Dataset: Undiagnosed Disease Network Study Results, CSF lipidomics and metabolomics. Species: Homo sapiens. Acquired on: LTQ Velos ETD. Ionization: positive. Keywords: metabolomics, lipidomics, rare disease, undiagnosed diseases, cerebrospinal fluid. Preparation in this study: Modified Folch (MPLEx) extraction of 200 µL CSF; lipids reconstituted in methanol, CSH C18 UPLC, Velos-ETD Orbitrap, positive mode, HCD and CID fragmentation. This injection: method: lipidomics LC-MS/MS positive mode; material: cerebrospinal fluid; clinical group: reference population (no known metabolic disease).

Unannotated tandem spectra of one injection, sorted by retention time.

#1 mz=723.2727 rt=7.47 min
#1 367.063   100%
#2 437.141   62%
#3 311.000   31%
#4 245.094   16%
#5 381.078   10%
#6 667.212   9%
#7 611.149   6%
#8 189.031   6%
#9 423.126   6%
#10 723.273   5%

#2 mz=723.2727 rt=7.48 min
#1 667.179   100%
#2 367.005   24%
#3 437.085   20%
#4 423.093   8%
#5 611.119   5%
#6 310.960   3%
#7 705.493   2%
#8 245.048   2%
#9 706.461   2%

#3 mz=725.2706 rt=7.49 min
#1 369.060   100%
#2 439.139   66%
#3 669.211   26%
#4 725.272   22%
#5 245.094   19%
#6 367.063   19%
#7 312.997   16%
#8 368.067   16%
#9 438.145   13%
#10 425.123   12%

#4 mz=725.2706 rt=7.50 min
#1 669.166   100%
#2 369.011   23%
#3 668.243   23%
#4 439.098   18%
#5 425.073   9%
#6 613.118   5%
#7 667.205   5%
#8 368.040   4%
#9 367.003   4%
#10 438.205   4%

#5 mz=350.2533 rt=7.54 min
#1 171.120   100%
#2 143.089   16%
#3 115.094   16%
#4 350.254   10%
#5 218.157   8%
#6 133.104   6%
#7 117.073   4%
#8 135.084   4%
#9 144.120   2%
#10 115.057   1%

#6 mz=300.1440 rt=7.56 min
#1 90.083   100%
#2 268.298   57%
#3 283.204   45%
#4 240.137   27%
#5 282.267   26%
#6 254.294   22%
#7 272.059   12%
#8 245.008   11%
#9 236.183   10%
#10 203.111   8%

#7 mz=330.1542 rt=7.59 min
#1 186.071   100%
#2 312.270   56%
#3 281.328   53%
#4 83.049   48%
#5 211.258   47%
#6 270.273   42%
#7 258.169   40%
#8 268.303   37%
#9 145.118   34%
#10 313.144   25%

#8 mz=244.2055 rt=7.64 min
#1 226.168   100%
#2 227.173   50%
#3 202.144   15%
#4 184.145   12%
#5 216.159   10%
#6 201.181   8%
#7 198.241   7%
#8 186.179   7%
#9 191.138   5%
#10 132.110   4%

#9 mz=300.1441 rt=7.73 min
#1 282.310   100%
#2 268.300   84%
#3 283.142   42%
#4 199.026   15%
#5 241.978   14%
#6 168.033   13%
#7 96.076   10%
#8 165.028   10%
#9 281.304   9%
#10 81.082   9%

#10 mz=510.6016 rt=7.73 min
#1 192.096   100%
#2 210.129   74%
#3 163.117   50%
#4 191.090   40%
#5 193.102   35%
#6 164.123   33%
#7 162.111   9%
#8 255.232   7%
#9 133.084   5%
#10 134.090   4%

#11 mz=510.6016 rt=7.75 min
#1 210.105   100%
#2 192.071   37%
#3 191.085   16%
#4 493.399   14%
#5 193.072   13%
#6 163.120   13%
#7 211.080   6%
#8 490.777   4%
#9 164.094   4%
#10 162.078   3%

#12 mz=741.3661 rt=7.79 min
#1 337.123   100%
#2 511.263   60%
#3 351.139   52%
#4 525.279   52%
#5 425.227   50%
#6 659.287   48%
#7 251.086   30%
#8 495.266   12%
#9 321.127   11%
#10 700.231   3%

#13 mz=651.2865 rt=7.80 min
#1 184.073   100%
#2 219.174   70%
#3 185.077   9%
#4 125.000   2%
#5 643.308   1%

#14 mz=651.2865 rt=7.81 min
#1 525.177   100%
#2 337.066   58%
#3 184.039   54%
#4 351.078   46%
#5 511.217   32%
#6 219.137   31%
#7 595.153   8%
#8 251.121   5%
#9 433.200   5%
#10 185.013   5%

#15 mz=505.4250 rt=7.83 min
#1 447.516   100%
#2 488.365   53%
#3 487.513   44%
#4 446.807   20%
#5 206.057   15%
#6 445.330   12%
#7 459.656   9%
#8 473.489   8%
#9 188.130   6%
#10 411.333   6%

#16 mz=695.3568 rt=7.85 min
#1 686.630   100%
#2 637.308   12%
#3 652.441   7%
#4 658.344   5%
#5 660.263   5%
#6 545.326   5%
#7 636.559   5%
#8 687.507   5%
#9 675.936   4%
#10 656.837   4%

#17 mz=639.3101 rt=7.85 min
#1 583.249   100%
#2 527.186   31%
#3 582.246   26%
#4 526.184   16%
#5 639.312   15%
#6 394.090   9%
#7 395.092   8%
#8 393.086   5%
#9 471.124   3%
#10 338.027   3%

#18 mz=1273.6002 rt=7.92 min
#1 581.243   100%
#2 525.178   30%
#3 637.306   25%
#4 393.085   9%
#5 337.021   3%
#6 469.108   3%
#7 313.857   2%
#8 715.507   2%
#9 949.490   2%
#10 222.851   2%

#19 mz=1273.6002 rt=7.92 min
#1 637.271   100%
#2 581.199   40%
#3 525.143   13%
#4 637.962   3%
#5 469.084   2%

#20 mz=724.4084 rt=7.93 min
#1 638.327   100%
#2 706.716   24%
#3 690.463   19%
#4 637.254   14%
#5 657.810   11%
#6 523.837   10%
#7 675.536   10%
#8 583.632   6%
#9 715.520   5%
#10 612.446   5%

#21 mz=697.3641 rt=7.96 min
#1 637.278   100%
#2 659.255   41%
#3 638.317   14%
#4 688.406   12%
#5 660.330   8%
#6 641.223   3%
#7 679.529   2%
#8 680.499   2%
#9 639.506   2%
#10 654.614   2%

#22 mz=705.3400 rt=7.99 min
#1 696.757   100%
#2 675.456   90%
#3 637.386   80%
#4 687.549   64%
#5 677.524   38%
#6 659.056   35%
#7 645.567   32%
#8 661.674   32%
#9 184.093   32%
#10 662.612   31%

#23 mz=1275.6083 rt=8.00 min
#1 638.307   100%
#2 639.297   65%
#3 637.309   64%
#4 582.228   37%
#5 581.235   28%
#6 583.211   19%
#7 526.200   13%
#8 525.129   12%
#9 527.174   5%
#10 469.083   3%

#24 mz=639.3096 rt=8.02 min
#1 583.248   100%
#2 527.186   30%
#3 582.245   23%
#4 639.312   15%
#5 526.184   15%
#6 394.089   9%
#7 395.091   8%
#8 393.086   4%
#9 338.027   3%
#10 337.023   3%

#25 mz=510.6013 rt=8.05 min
#1 192.096   100%
#2 210.128   71%
#3 163.117   48%
#4 191.089   41%
#5 193.102   36%
#6 164.123   31%
#7 162.110   9%
#8 133.084   6%
#9 134.090   5%
#10 184.073   4%

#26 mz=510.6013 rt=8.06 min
#1 210.103   100%
#2 492.594   62%
#3 491.674   40%
#4 192.101   38%
#5 191.083   17%
#6 193.071   14%
#7 163.139   14%
#8 211.094   6%
#9 209.174   6%
#10 490.765   4%

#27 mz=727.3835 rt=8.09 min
#1 669.331   100%
#2 613.268   80%
#3 369.182   41%
#4 670.334   27%
#5 557.207   21%
#6 614.273   17%
#7 313.118   8%
#8 370.182   4%
#9 727.389   3%
#10 181.026   3%

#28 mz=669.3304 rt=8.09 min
#1 369.183   100%
#2 613.270   86%
#3 557.208   52%
#4 669.332   39%
#5 313.120   31%
#6 614.274   26%
#7 181.026   20%
#8 370.186   17%
#9 283.110   13%
#10 558.210   13%

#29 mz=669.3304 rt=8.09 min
#1 613.289   100%
#2 557.207   11%
#3 369.220   11%

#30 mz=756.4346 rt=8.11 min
#1 669.331   100%
#2 613.266   82%
#3 369.183   26%
#4 557.213   16%
#5 179.230   7%
#6 656.608   7%
#7 102.987   6%
#8 540.881   6%
#9 469.095   5%
#10 101.090   5%

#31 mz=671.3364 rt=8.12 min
#1 615.276   100%
#2 370.186   79%
#3 671.339   58%
#4 614.272   57%
#5 369.183   51%
#6 559.212   47%
#7 371.188   45%
#8 558.210   37%
#9 181.026   22%
#10 314.124   22%

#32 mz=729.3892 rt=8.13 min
#1 670.329   100%
#2 671.299   24%
#3 669.398   21%

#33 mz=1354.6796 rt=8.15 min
#1 669.362   100%
#2 1072.629   17%
#3 686.383   16%
#4 709.561   13%
#5 1287.635   13%
#6 1318.482   11%
#7 691.493   10%
#8 1255.159   6%

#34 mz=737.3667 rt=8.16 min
#1 613.269   100%
#2 369.182   73%
#3 669.331   70%
#4 557.206   40%
#5 313.120   19%
#6 181.026   8%
#7 283.109   7%
#8 245.094   5%
#9 339.172   3%
#10 501.143   2%

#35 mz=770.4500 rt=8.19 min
#1 669.355   100%
#2 670.131   6%
#3 671.446   4%
#4 753.665   1%
#5 726.679   1%
#6 740.378   1%

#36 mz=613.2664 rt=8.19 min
#1 369.184   100%
#2 313.121   86%
#3 557.209   83%
#4 613.271   55%
#5 181.027   32%
#6 558.211   28%
#7 370.187   23%
#8 283.110   21%
#9 314.124   15%
#10 501.145   11%

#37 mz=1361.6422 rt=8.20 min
#1 692.343   100%
#2 691.376   65%
#3 693.324   60%
#4 1361.634   4%

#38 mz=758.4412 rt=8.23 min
#1 670.381   100%
#2 669.381   21%
#3 671.355   20%

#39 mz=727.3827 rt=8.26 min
#1 669.331   100%
#2 613.266   82%
#3 369.182   33%
#4 557.203   22%
#5 644.650   6%
#6 323.059   5%
#7 174.905   5%
#8 602.696   5%
#9 403.297   5%
#10 115.884   5%

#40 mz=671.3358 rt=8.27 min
#1 615.275   100%
#2 370.186   91%
#3 614.272   74%
#4 369.182   62%
#5 671.338   54%
#6 559.212   47%
#7 558.210   46%
#8 371.188   45%
#9 314.123   26%
#10 181.026   24%

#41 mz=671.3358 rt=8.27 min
#1 614.340   100%
#2 615.196   72%
#3 613.451   15%
#4 370.137   6%
#5 558.162   6%
#6 559.164   5%
#7 369.146   4%
#8 371.164   3%
#9 557.150   2%
#10 615.836   1%

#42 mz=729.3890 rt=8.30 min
#1 670.374   100%
#2 671.350   44%
#3 669.389   17%

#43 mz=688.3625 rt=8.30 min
#1 615.261   100%
#2 663.383   94%
#3 184.073   92%
#4 559.201   91%
#5 233.059   88%
#6 209.064   83%
#7 272.185   78%
#8 206.795   67%
#9 569.739   65%

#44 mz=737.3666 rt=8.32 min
#1 613.268   100%
#2 669.331   96%
#3 369.182   57%
#4 557.206   32%
#5 313.120   11%
#6 181.026   4%
#7 283.109   4%
#8 245.094   2%
#9 339.171   2%
#10 501.141   2%

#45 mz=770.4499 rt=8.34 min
#1 669.379   100%
#2 752.453   5%
#3 727.635   5%
#4 552.273   4%
#5 671.469   3%
#6 710.407   3%
#7 685.204   3%
#8 712.548   3%
#9 610.385   3%
#10 423.305   3%

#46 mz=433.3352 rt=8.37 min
#1 205.105   100%
#2 206.111   97%
#3 163.117   65%
#4 223.138   63%
#5 373.315   23%
#6 162.111   19%
#7 191.112   9%
#8 204.099   6%
#9 372.309   6%
#10 192.096   4%

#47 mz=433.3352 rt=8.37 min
#1 223.144   100%
#2 401.304   62%
#3 400.338   24%
#4 373.301   16%
#5 205.143   15%
#6 415.344   14%
#7 206.116   12%
#8 414.333   9%
#9 372.340   6%
#10 163.148   2%

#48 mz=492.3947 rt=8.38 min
#1 434.347   100%
#2 433.268   55%
#3 474.362   52%
#4 473.397   41%
#5 475.296   39%
#6 447.249   38%
#7 464.561   32%
#8 456.071   22%
#9 334.359   21%
#10 460.446   15%

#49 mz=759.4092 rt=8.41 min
#1 401.208   100%
#2 701.357   32%
#3 245.093   11%
#4 402.211   10%
#5 241.062   7%
#6 702.360   6%
#7 371.197   5%
#8 301.157   3%
#9 645.293   2%
#10 693.316   2%

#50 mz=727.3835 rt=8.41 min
#1 427.187   100%
#2 669.332   92%
#3 613.270   70%
#4 239.032   40%
#5 369.181   35%
#6 371.125   31%
#7 557.201   27%
#8 615.217   15%
#9 176.051   9%
#10 316.388   9%

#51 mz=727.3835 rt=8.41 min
#1 669.301   100%
#2 671.331   19%
#3 427.226   9%
#4 670.345   2%
#5 615.188   1%

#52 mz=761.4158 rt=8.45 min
#1 402.212   100%
#2 401.209   81%
#3 403.215   29%
#4 245.093   25%
#5 702.363   15%
#6 241.063   14%
#7 246.097   10%
#8 703.362   9%
#9 695.322   8%
#10 189.031   7%

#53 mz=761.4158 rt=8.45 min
#1 702.343   100%
#2 703.278   22%
#3 701.605   16%

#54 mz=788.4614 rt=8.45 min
#1 401.209   100%
#2 245.094   17%
#3 701.356   12%
#4 241.063   11%
#5 189.030   4%
#6 371.191   3%
#7 301.155   3%
#8 351.654   2%
#9 200.928   2%
#10 617.688   2%

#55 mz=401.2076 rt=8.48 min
#1 245.077   100%
#2 401.210   31%
#3 189.024   30%
#4 241.068   6%
#5 345.169   5%
#6 301.128   4%

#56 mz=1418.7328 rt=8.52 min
#1 1104.821   100%
#2 723.265   93%
#3 1103.602   92%
#4 1118.639   72%
#5 1400.765   59%
#6 1125.785   41%
#7 696.658   31%
#8 718.512   13%

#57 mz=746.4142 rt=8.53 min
#1 401.209   100%
#2 245.094   21%
#3 241.062   13%
#4 701.359   9%
#5 189.031   6%
#6 371.198   4%
#7 402.212   3%
#8 301.156   3%
#9 345.146   2%
#10 315.136   2%

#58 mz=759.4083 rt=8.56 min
#1 401.208   100%
#2 245.093   16%
#3 701.359   12%
#4 241.062   9%
#5 189.031   4%
#6 301.156   2%
#7 371.198   2%
#8 459.212   2%
#9 315.135   1%
#10 489.466   1%

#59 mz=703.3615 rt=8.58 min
#1 402.212   100%
#2 401.209   67%
#3 403.215   48%
#4 245.094   48%
#5 246.097   29%
#6 241.062   28%
#7 189.031   23%
#8 242.066   17%
#9 247.099   7%
#10 190.034   7%

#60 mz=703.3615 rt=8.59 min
#1 402.202   100%
#2 401.268   75%
#3 403.153   29%
#4 646.280   8%
#5 647.282   4%
#6 245.090   4%
#7 372.161   3%
#8 189.048   3%
#9 241.090   3%
#10 371.198   2%

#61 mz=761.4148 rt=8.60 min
#1 402.212   100%
#2 401.209   73%
#3 245.094   27%
#4 403.215   23%
#5 702.359   11%
#6 241.063   10%
#7 246.096   8%
#8 703.361   8%
#9 242.064   8%
#10 189.027   6%

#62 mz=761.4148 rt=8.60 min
#1 702.424   100%
#2 703.361   44%
#3 701.639   15%

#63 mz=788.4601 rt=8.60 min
#1 401.208   100%
#2 245.093   18%
#3 241.063   13%
#4 701.352   8%
#5 749.779   3%
#6 286.969   3%
#7 371.195   3%
#8 712.720   3%
#9 669.845   3%
#10 192.969   3%

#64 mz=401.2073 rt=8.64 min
#1 245.006   100%
#2 189.004   30%
#3 241.009   6%
#4 345.121   5%
#5 301.044   5%
#6 101.031   1%

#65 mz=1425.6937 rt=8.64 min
#1 724.315   100%
#2 725.313   65%
#3 723.336   58%
#4 726.250   1%

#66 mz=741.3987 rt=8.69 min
#1 219.174   100%
#2 522.336   87%
#3 220.178   61%
#4 303.166   46%
#5 521.333   41%
#6 170.056   35%
#7 683.347   25%
#8 627.284   21%
#9 304.169   21%
#10 369.182   14%

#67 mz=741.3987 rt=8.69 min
#1 683.310   100%
#2 522.331   45%
#3 521.324   22%
#4 219.137   13%
#5 523.359   9%
#6 220.120   8%
#7 303.120   7%
#8 723.437   5%
#9 304.169   4%
#10 722.471   3%

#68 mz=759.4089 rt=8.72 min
#1 401.209   100%
#2 245.094   17%
#3 701.360   13%
#4 241.062   10%
#5 189.032   4%
#6 371.199   3%
#7 604.242   2%
#8 693.322   2%
#9 208.772   1%
#10 730.953   1%

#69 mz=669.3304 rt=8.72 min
#1 369.183   100%
#2 613.271   82%
#3 557.208   53%
#4 669.333   36%
#5 313.121   34%
#6 614.274   23%
#7 181.027   22%
#8 370.187   17%
#9 283.110   14%
#10 558.211   13%

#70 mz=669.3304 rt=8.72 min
#1 613.468   100%
#2 557.319   14%
#3 369.657   11%
#4 612.649   3%
#5 369.033   3%
#6 558.346   2%

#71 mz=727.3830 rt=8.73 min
#1 427.188   100%
#2 239.032   31%
#3 613.269   29%
#4 371.126   27%
#5 669.332   24%
#6 671.273   19%
#7 369.182   18%
#8 428.191   18%
#9 557.205   12%
#10 615.212   12%

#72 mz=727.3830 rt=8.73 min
#1 669.337   100%
#2 671.313   62%
#3 427.162   28%
#4 670.372   27%
#5 672.274   18%
#6 613.323   7%
#7 428.143   5%
#8 615.246   3%
#9 683.365   3%
#10 709.420   2%

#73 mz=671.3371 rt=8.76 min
#1 370.186   100%
#2 615.276   98%
#3 614.273   91%
#4 369.183   66%
#5 558.210   56%
#6 671.339   54%
#7 559.212   46%
#8 371.189   45%
#9 313.120   26%
#10 181.026   26%

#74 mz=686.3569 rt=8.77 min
#1 669.356   100%
#2 630.326   15%
#3 627.454   10%
#4 655.857   3%
#5 584.378   3%
#6 629.543   3%
#7 571.582   2%
#8 441.516   2%
#9 306.159   2%
#10 520.531   2%

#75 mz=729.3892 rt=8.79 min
#1 670.405   100%
#2 669.268   51%
#3 671.379   15%
#4 614.361   14%
#5 613.386   13%
#6 721.050   4%
#7 429.127   4%
#8 680.267   4%
#9 711.624   3%
#10 673.339   2%

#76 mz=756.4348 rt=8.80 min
#1 669.448   100%
#2 456.226   19%
#3 670.495   10%
#4 667.332   9%
#5 613.394   8%
#6 713.506   7%
#7 700.412   5%
#8 738.577   4%
#9 571.506   4%
#10 727.442   3%

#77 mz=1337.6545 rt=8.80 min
#1 669.271   100%
#2 613.226   40%
#3 557.144   12%
#4 369.137   3%
#5 669.976   2%
#6 313.043   2%

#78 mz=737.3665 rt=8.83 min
#1 613.268   100%
#2 669.331   62%
#3 369.182   56%
#4 557.206   49%
#5 313.120   19%
#6 720.257   9%
#7 283.109   8%
#8 181.026   5%
#9 245.094   4%
#10 695.260   3%

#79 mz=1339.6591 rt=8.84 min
#1 670.315   100%
#2 669.303   55%
#3 671.300   51%
#4 614.227   39%
#5 613.221   27%
#6 615.185   19%
#7 558.185   12%
#8 557.160   9%
#9 559.171   4%
#10 369.122   3%

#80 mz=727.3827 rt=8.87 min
#1 669.368   100%
#2 613.164   11%
#3 691.243   8%
#4 629.331   7%
#5 669.981   7%
#6 256.174   5%
#7 709.247   5%

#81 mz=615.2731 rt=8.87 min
#1 559.212   100%
#2 314.124   57%
#3 615.276   54%
#4 315.126   44%
#5 313.120   41%
#6 558.210   23%
#7 371.189   22%
#8 370.186   19%
#9 369.183   11%
#10 503.150   8%

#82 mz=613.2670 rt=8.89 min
#1 313.120   100%
#2 557.206   82%
#3 613.268   36%
#4 369.182   28%
#5 283.109   12%
#6 245.094   8%
#7 501.143   8%
#8 181.026   7%
#9 227.047   5%
#10 189.031   4%

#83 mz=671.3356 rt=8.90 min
#1 615.275   100%
#2 370.185   85%
#3 614.271   71%
#4 369.182   61%
#5 671.338   56%
#6 559.211   49%
#7 371.188   46%
#8 558.209   45%
#9 314.123   24%
#10 181.026   23%

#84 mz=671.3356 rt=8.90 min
#1 614.342   100%
#2 615.218   95%
#3 613.420   15%
#4 558.196   7%
#5 370.163   7%
#6 559.170   6%
#7 369.131   5%
#8 371.154   3%
#9 615.862   3%
#10 557.190   2%

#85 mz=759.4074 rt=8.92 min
#1 227.068   100%
#2 401.209   92%
#3 575.350   84%
#4 701.357   32%
#5 363.173   27%
#6 127.015   23%
#7 245.095   14%
#8 419.236   11%
#9 197.057   11%
#10 691.314   9%

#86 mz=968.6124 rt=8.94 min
#1 613.269   100%
#2 369.182   72%
#3 557.207   64%
#4 669.331   57%
#5 300.145   36%
#6 300.289   35%
#7 313.119   28%
#8 181.027   10%
#9 283.108   8%
#10 283.262   8%

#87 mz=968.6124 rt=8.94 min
#1 669.346   100%
#2 613.284   17%
#3 300.195   17%

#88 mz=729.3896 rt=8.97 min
#1 670.349   100%
#2 669.326   39%
#3 671.369   29%
#4 614.296   6%
#5 711.511   5%
#6 613.322   5%
#7 712.512   4%
#8 693.559   3%
#9 644.302   2%
#10 686.602   2%

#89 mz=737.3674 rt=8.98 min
#1 613.269   100%
#2 669.331   61%
#3 369.182   43%
#4 557.207   42%
#5 313.120   16%
#6 195.042   15%
#7 546.259   15%
#8 283.109   6%
#9 547.262   5%
#10 181.026   4%

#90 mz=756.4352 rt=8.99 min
#1 669.381   100%
#2 698.339   17%
#3 697.242   10%
#4 456.363   8%
#5 613.293   8%
#6 538.229   7%
#7 670.339   6%
#8 739.482   6%
#9 713.529   5%
#10 738.380   4%

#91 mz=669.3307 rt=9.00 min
#1 613.268   100%
#2 369.182   100%
#3 557.207   63%
#4 669.331   42%
#5 313.120   32%
#6 195.042   21%
#7 181.026   20%
#8 283.109   13%
#9 245.094   9%
#10 501.143   5%

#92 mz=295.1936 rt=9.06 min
#1 277.236   100%
#2 252.282   31%
#3 278.268   21%
#4 245.188   17%
#5 259.171   15%
#6 149.143   15%
#7 235.275   10%
#8 139.155   10%
#9 157.161   7%
#10 207.046   5%

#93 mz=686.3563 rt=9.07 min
#1 669.371   100%
#2 627.352   6%
#3 668.362   3%
#4 628.346   3%
#5 431.046   1%
#6 670.207   1%
#7 625.826   1%
#8 468.318   1%
#9 648.065   1%
#10 299.162   1%

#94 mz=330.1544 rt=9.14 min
#1 186.083   100%
#2 270.233   69%
#3 313.325   61%
#4 268.331   55%
#5 145.147   48%
#6 272.133   44%
#7 312.329   36%
#8 207.189   33%
#9 258.173   25%
#10 245.016   22%

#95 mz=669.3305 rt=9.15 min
#1 369.186   100%
#2 613.269   87%
#3 557.207   51%
#4 385.214   43%
#5 669.329   36%
#6 313.120   29%
#7 245.094   24%
#8 229.099   19%
#9 181.026   17%
#10 283.109   12%

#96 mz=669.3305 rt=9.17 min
#1 613.283   100%
#2 369.218   25%
#3 385.230   14%
#4 557.231   7%
#5 613.918   2%
#6 229.113   1%
#7 245.087   1%

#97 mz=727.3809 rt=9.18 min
#1 369.219   100%
#2 385.214   79%
#3 669.371   57%
#4 229.099   19%
#5 245.094   17%
#6 283.146   7%
#7 184.074   6%
#8 285.161   5%
#9 613.258   4%
#10 301.155   4%

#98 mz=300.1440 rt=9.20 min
#1 283.213   100%
#2 282.212   32%
#3 208.179   3%
#4 133.049   3%
#5 241.068   3%
#6 291.100   3%
#7 168.096   2%
#8 132.169   2%
#9 106.079   2%
#10 212.162   2%

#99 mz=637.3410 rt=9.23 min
#1 353.188   100%
#2 637.342   98%
#3 581.282   98%
#4 525.220   25%
#5 165.031   14%
#6 297.125   12%
#7 241.063   7%
#8 229.099   3%
#9 525.151   3%
#10 393.087   2%

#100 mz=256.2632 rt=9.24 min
#1 102.133   100%
#2 238.248   76%
#3 196.238   23%
#4 170.164   23%
#5 130.162   22%
#6 239.222   20%
#7 220.072   19%
#8 200.206   14%
#9 218.177   13%
#10 139.132   10%
